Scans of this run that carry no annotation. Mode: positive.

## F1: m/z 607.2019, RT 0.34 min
119.016/400 130.050/78
136.043/358 202.053/73
248.058/81 265.085/1000
266.087/109 267.084/56

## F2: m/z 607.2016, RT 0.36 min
119.016/365 130.050/87
136.043/384 202.053/81
248.058/84 265.085/1000
266.089/129 267.082/52

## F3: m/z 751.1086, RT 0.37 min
130.086/1000 131.089/57
622.029/776 623.032/121

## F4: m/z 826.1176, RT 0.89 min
188.071/251 205.098/131
622.029/1000 623.029/152

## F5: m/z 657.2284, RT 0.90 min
146.059/93 188.071/1000
189.074/144 205.098/454
206.100/78 291.087/65

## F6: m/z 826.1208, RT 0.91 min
188.071/292 205.097/138
622.028/1000 623.032/152

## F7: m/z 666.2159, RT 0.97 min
188.069/122 205.096/45
301.067/48 622.028/1000
623.031/116

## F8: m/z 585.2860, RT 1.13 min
86.098/46 130.051/51
132.102/455 198.113/92
244.119/137 261.144/1000
262.148/149

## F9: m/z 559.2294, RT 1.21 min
168.000/45 261.145/67
271.098/67 289.109/78
290.095/42 299.089/125
300.091/43 317.047/45
317.102/1000 318.109/167
319.102/59 335.112/257
336.109/49 428.135/88
430.187/51 484.085/50
559.231/120

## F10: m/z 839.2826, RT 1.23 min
132.102/225 198.111/45
244.118/65 261.144/1000
262.149/122

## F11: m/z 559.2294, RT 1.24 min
132.102/55 261.144/62
299.093/155 300.075/58
317.102/1000 318.105/210
335.114/117 430.183/74
559.223/96

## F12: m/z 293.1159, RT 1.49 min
84.046/191 101.058/50
120.081/281 130.043/44
131.051/46 147.048/1000
148.051/64 149.054/46
186.087/62 232.098/63

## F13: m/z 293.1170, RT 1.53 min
84.045/145 101.061/57
120.082/400 121.086/45
123.042/212 130.048/65
139.038/374 147.047/1000
148.051/63 149.045/59
161.061/67 166.083/50
186.090/118

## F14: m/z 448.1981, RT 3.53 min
123.043/136 147.041/85
151.038/105 165.054/1000
166.059/147 177.052/63
179.075/47 188.072/156
191.070/105 193.085/174
194.092/50 207.066/83
229.096/45 235.096/42
277.101/62 287.058/54
303.085/139 305.095/42
317.105/459 318.106/84
343.116/112 369.135/59
387.143/101

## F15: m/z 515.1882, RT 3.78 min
127.038/79 145.049/63
146.063/59 174.056/132
192.066/1000 193.071/115
269.192/155 287.200/130
315.195/49

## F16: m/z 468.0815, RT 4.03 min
185.044/164 245.071/97
263.080/147 287.056/588
288.057/92 308.030/394
309.037/356 310.039/78
325.007/59 343.012/111
361.023/754 362.024/167
379.034/1000 380.037/230
381.034/88 403.032/40

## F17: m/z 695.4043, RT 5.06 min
365.162/66 367.179/1000
368.183/209 369.190/54
383.177/45 385.190/544
386.193/103 695.401/76

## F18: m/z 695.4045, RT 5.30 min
279.128/148 297.137/333
298.141/46 349.170/303
350.175/80 367.180/627
368.182/92 385.190/1000
386.195/187 387.196/60
695.407/142

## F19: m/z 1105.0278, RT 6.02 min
85.030/97 101.025/73
127.040/324 145.050/1000
146.053/130 163.060/164
203.180/103 405.356/191
423.362/806 424.368/221
441.369/119 490.233/304
490.734/174 499.243/73
523.124/199 539.089/156
557.107/130 562.258/193
562.754/85 599.394/89
659.271/69 740.305/166
740.803/128 960.485/96
979.448/407 980.456/150
1032.515/86 1033.003/86

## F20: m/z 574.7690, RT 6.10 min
95.087/54 127.038/210
145.047/50 147.115/59
149.133/54 173.133/49
175.147/63 189.007/54
203.181/66 205.196/75
217.195/78 229.195/60
261.027/89 279.039/410
335.029/95 383.094/54
407.086/53 423.360/54
425.097/318 426.102/76
481.087/1000 482.091/206
483.089/57 499.099/65
541.108/54 563.261/368
563.765/284 564.268/58

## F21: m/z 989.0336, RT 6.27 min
127.040/114 129.054/78
141.017/118 145.049/478
147.063/136 159.028/102
163.061/157 189.165/86
191.177/153 201.167/58
203.179/116 205.192/66
215.179/78 217.196/207
365.320/73 405.350/200
406.351/64 407.367/965
408.370/233 409.378/60
423.362/1000 424.366/329
425.376/196 441.372/65
567.408/166 568.415/75
599.401/85 923.493/69

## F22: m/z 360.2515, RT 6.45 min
116.983/75 131.004/198
149.010/274 156.037/137
158.997/92 161.012/55
167.023/256 177.008/73
185.035/63 191.029/129
195.019/61 209.030/55
217.034/55 219.010/55
221.038/80 227.022/113
277.138/100 293.049/155
311.066/405 317.185/67
335.190/238 336.190/69
358.166/93 360.250/1000

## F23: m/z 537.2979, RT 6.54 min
86.096/90 104.107/478
146.981/124 184.074/94
212.052/49 240.098/59
317.184/45 335.188/89
335.258/163 471.181/115
481.234/1000 482.235/125
500.261/45 500.312/124
507.767/47 537.295/107

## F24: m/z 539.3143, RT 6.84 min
86.098/58 104.107/462
146.981/142 184.073/66
240.100/46 337.205/86
337.274/197 473.195/96
483.247/1000 484.253/117
502.326/99 509.776/54
539.313/102

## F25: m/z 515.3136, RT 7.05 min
86.098/44 104.107/488
105.110/43 130.048/45
146.981/248 154.052/54
184.074/109 313.274/277
353.201/46 459.249/1000
460.255/229 478.265/44
478.328/110

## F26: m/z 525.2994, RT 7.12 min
84.045/70 119.016/1000
120.019/51 121.100/59
129.067/57 130.050/603
131.051/45 136.043/259
184.073/355 185.079/46
202.054/333 247.075/147
248.061/82 261.220/65
265.084/248 467.204/44

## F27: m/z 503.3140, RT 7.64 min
84.046/85 90.037/56
119.016/1000 120.015/44
121.013/47 130.050/652
131.049/43 136.042/335
202.053/363 239.237/75
247.073/162 248.060/88
265.083/305 267.083/45

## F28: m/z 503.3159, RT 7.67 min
84.046/76 118.985/51
119.017/1000 120.018/64
121.012/55 130.050/727
131.053/58 136.041/320
202.025/52 202.055/240
247.076/175 248.056/45
256.263/48 265.085/344
317.177/63

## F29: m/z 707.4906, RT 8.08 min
89.060/18 133.086/30
291.232/21 337.209/21
704.483/20 705.485/55
707.492/1000

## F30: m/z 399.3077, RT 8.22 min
90.038/46 119.016/1000
120.020/64 121.013/42
136.043/125 175.015/43
399.310/126

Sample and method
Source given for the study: food metagenome
Mass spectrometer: maXis
Run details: material: pinto beans
Title: GFOP - subsets - Qemistree
